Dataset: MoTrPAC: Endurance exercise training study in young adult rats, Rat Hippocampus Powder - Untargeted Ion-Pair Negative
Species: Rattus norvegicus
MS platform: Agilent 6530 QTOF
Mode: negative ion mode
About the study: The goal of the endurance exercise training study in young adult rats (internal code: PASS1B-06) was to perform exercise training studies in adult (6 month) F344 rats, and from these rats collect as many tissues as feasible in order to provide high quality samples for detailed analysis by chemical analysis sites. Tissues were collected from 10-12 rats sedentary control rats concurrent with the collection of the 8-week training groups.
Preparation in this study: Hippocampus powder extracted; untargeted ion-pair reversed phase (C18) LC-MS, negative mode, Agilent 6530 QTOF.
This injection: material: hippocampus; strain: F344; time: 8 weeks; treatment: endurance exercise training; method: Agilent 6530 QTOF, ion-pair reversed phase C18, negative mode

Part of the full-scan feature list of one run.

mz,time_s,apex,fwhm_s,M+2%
1064.083,637,1.2e3,6,-
410.139,637,9.7e2,7,-
707.971,638,2.6e3,8,-
792.945,638,2.0e3,6,-
1130.017,638,1.4e3,6,-
877.924,638,1.3e3,6,-
1151.997,638,1.0e3,6,-
793.102,639,2.0e3,6,-
521.983,640,2.7e3,10,-
771.119,640,1.8e3,7,-
878.076,640,1.1e3,8,-
665.154,641,3.0e3,10,-
847.137,641,1.6e3,8,-
790.120,641,1.2e3,4,-
891.107,643,2.8e3,7,-
1057.152,643,2.0e3,6,-
828.112,643,1.9e3,7,-
771.067,643,1.8e3,6,-
869.124,643,1.7e3,9,-
976.086,643,1.4e3,9,-
1142.131,643,1.2e3,5,-
463.114,643,1.2e3,6,-
1035.171,644,2.6e3,7,-
1061.057,644,1.2e3,5,-
533.174,644,1.1e3,9,-
621.037,647,2.7e3,9,-
482.964,647,1.2e3,11,-
1149.178,647,1.1e3,4,-
1127.204,648,1.6e3,5,-
191.019,648,1.5e3,7,-
240.051,648,1.3e3,9,-
1006.165,649,4.0e3,5,-
638.031,649,2.7e3,8,-
1050.128,649,2.1e3,5,-
1072.110,649,1.4e3,5,-
1094.096,649,1.1e3,5,-
1096.580,649,9.7e2,9,-
302.052,650,3.8e3,7,-
419.987,650,1.2e3,7,-
896.327,650,1.2e3,4,-
775.177,650,1.1e3,5,-
893.004,650,3.1e3,10,13
342.043,650,2.0e3,6,-
1170.103,650,1.4e3,5,-
641.132,650,1.2e3,5,-
755.075,651,2.5e3,7,-
827.059,651,1.3e3,7,-
621.926,651,1.2e3,10,-
1060.272,651,9.5e2,4,-
914.986,652,2.0e3,6,-
1065.900,652,1.6e3,6,-
865.011,652,1.2e3,6,-
936.967,652,1.1e3,9,-
603.957,652,1.1e3,8,-
558.900,652,1.1e3,10,-
1068.909,652,9.5e2,6,-
1078.931,653,2.8e3,6,-
549.953,653,2.0e3,6,-
744.084,653,1.5e3,9,-
1050.948,653,1.0e3,7,-
728.153,654,1.9e3,11,-
634.930,654,1.9e3,8,-
612.948,655,2.9e3,9,-
885.111,655,1.2e3,7,-
804.886,655,1.0e3,10,-
1100.910,655,9.8e2,8,-
739.202,655,9.6e2,12,-
768.183,656,1.7e3,7,-
793.929,656,1.0e3,5,-
674.028,657,3.1e3,8,-
719.908,657,1.2e3,16,-
815.909,657,9.6e2,6,-
663.047,662,1.2e3,8,-
966.184,668,1.1e3,7,-
194.988,671,2.6e3,7,-
162.981,671,1.0e3,4,-
443.182,672,1.5e3,8,-
459.194,672,1.3e3,5,-
945.132,672,9.8e2,8,-
84.991,673,2.8e3,7,-
132.924,673,2.6e3,6,-
130.992,673,1.7e3,12,-
241.010,673,1.4e3,13,-
1168.051,673,1.0e3,10,-
1146.068,674,2.9e3,9,36
1131.103,675,1.3e3,8,-
377.189,675,1.2e3,10,-
112.986,676,2.1e3,13,-
1082.165,676,1.9e3,5,-
1104.153,676,1.2e3,8,-
1109.125,676,1.1e3,5,-
1127.095,677,2.1e3,8,48
1093.660,677,1.8e3,4,-
226.995,677,1.4e3,14,-
1097.628,677,1.0e3,5,-
860.109,678,1.4e3,7,-
100.934,679,1.5e3,13,-
967.167,679,9.3e2,7,-
999.320,681,2.0e3,7,20
940.622,681,1.6e3,5,-
892.072,681,1.5e3,8,-
1106.277,681,1.1e3,7,-
982.023,682,3.0e3,12,-
131.945,682,1.3e3,24,-
908.044,682,1.3e3,9,-
886.063,682,1.2e3,9,-
889.030,682,9.7e2,9,-
930.026,683,1.3e3,6,-
977.046,683,1.2e3,5,-
1191.252,683,9.8e2,8,-
115.921,687,1.9e3,22,-
830.099,688,3.5e3,7,19
852.088,688,1.8e3,6,-
915.075,688,1.2e3,5,-
1022.036,688,1.2e3,5,-
937.057,689,9.8e2,8,-
913.915,690,9.9e2,8,-
366.265,691,2.7e3,8,-
402.297,691,2.1e3,7,-
399.323,691,1.9e3,9,-
339.302,691,1.4e3,9,-
910.148,691,1.2e3,7,-
161.914,691,1.2e3,21,-
59.015,692,2.6e3,9,-
372.214,693,2.3e3,8,-
882.080,693,1.1e3,8,-
612.249,694,2.2e3,6,-
967.057,694,9.8e2,9,-
116.928,695,9.2e2,33,-
212.979,699,4.1e3,8,-
940.002,701,3.8e3,3,-
956.976,701,3.6e3,6,-
1062.020,701,3.4e3,4,-
966.000,701,2.2e3,4,-
1051.945,701,1.8e3,6,-
477.184,701,1.7e3,8,-
996.011,701,1.5e3,4,-
168.989,702,2.5e3,7,-
201.023,705,9.2e2,7,-
259.001,707,1.2e3,15,-
357.312,711,1.8e3,9,-
485.334,711,1.5e3,5,-
316.923,711,1.2e3,15,-
180.990,713,9.7e2,16,-
339.302,714,3.7e3,8,-
594.295,715,1.0e3,5,-
244.986,717,2.7e3,10,-
486.877,720,1.5e3,30,-
343.261,720,1.0e3,9,-
911.764,721,2.0e3,19,-
395.149,721,9.4e2,17,-
571.854,725,1.9e3,10,-
401.899,725,1.6e3,26,-
730.621,726,9.4e2,52,-
432.272,727,2.4e3,10,-
741.809,727,1.9e3,39,-
826.786,727,1.7e3,41,-
316.921,727,1.6e3,30,-
1141.342,728,2.8e3,6,53
996.742,728,2.0e3,26,-
656.832,728,1.8e3,27,-
1081.719,728,1.7e3,31,-
357.313,728,1.4e3,7,-
808.599,728,1.0e3,8,-
836.150,728,9.9e2,6,-
1163.326,729,1.5e3,5,42
1166.696,729,1.5e3,20,-
551.033,731,1.4e3,8,-
556.982,731,1.3e3,9,-
511.017,731,1.1e3,14,-
469.029,732,2.5e3,7,-
955.972,732,2.3e3,43,-
751.012,732,9.2e2,18,-
430.329,733,1.6e3,12,-
472.004,733,1.5e3,7,-
554.008,733,1.5e3,9,-
711.995,733,9.7e2,13,-
425.971,734,9.4e2,9,-
709.022,734,9.3e2,8,-
547.988,735,1.8e3,12,-
389.242,735,1.4e3,11,-
629.993,735,1.3e3,11,-
589.979,735,1.3e3,16,-
465.987,736,2.3e3,11,-
381.011,736,1.6e3,10,-
276.992,736,1.5e3,17,-
580.988,736,1.4e3,15,-
671.981,736,1.3e3,10,-
299.006,736,1.3e3,9,-
427.354,736,1.2e3,10,-
744.995,736,1.2e3,10,-
395.882,736,1.1e3,10,-
545.016,737,2.1e3,13,-
507.976,737,1.6e3,16,-
669.008,737,1.3e3,22,-
463.012,738,3.5e3,12,-
381.009,738,1.7e3,12,-
539.001,738,1.5e3,8,-
620.999,738,1.4e3,13,-
217.003,738,1.0e3,12,-
